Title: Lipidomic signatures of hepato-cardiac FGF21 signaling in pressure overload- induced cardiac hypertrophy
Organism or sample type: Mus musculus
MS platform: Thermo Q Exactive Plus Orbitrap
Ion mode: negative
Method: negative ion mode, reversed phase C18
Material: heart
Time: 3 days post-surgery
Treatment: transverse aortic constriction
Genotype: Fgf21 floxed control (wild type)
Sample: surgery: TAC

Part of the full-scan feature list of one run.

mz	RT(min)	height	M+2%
294.9141	16.89	6.6e4	-
312.7694	16.90	2.1e5	-
162.8412	16.90	1.9e5	-
226.9087	16.90	1.9e5	-
242.1760	16.90	1.9e5	-
314.7665	16.90	1.9e5	-
341.8578	16.90	1.8e5	-
200.9392	16.90	1.5e5	-
275.1657	16.90	1.4e5	-
340.8600	16.90	1.3e5	-
213.8649	16.90	1.2e5	-
322.7982	16.90	1.1e5	-
206.9719	16.90	1.1e5	-
251.8852	16.90	1.0e5	-
182.9183	16.90	1.0e5	-
159.0650	16.90	9.8e4	-
358.9955	16.90	8.8e4	-
194.9233	16.90	8.0e4	-
185.8940	16.90	7.2e4	-
161.8883	16.90	6.7e4	-
389.0061	16.90	6.3e4	-
226.9624	16.90	6.2e4	-
201.0760	16.90	6.2e4	-
329.9022	16.90	6.1e4	-
202.8623	16.90	5.9e4	-
174.8279	16.92	2.5e5	-
183.8969	16.92	2.0e5	-
164.8383	16.92	1.9e5	-
173.8680	16.92	1.9e5	-
206.9417	16.92	1.8e5	-
342.8557	16.92	1.7e5	-
268.8757	16.92	1.7e5	-
261.9143	16.92	1.7e5	-
241.8564	16.92	1.5e5	-
174.8261	16.92	1.4e5	-
229.8041	16.92	1.3e5	-
156.8970	16.92	1.3e5	-
201.1123	16.92	1.2e5	-
175.8650	16.92	1.1e5	-
176.8250	16.92	1.0e5	-
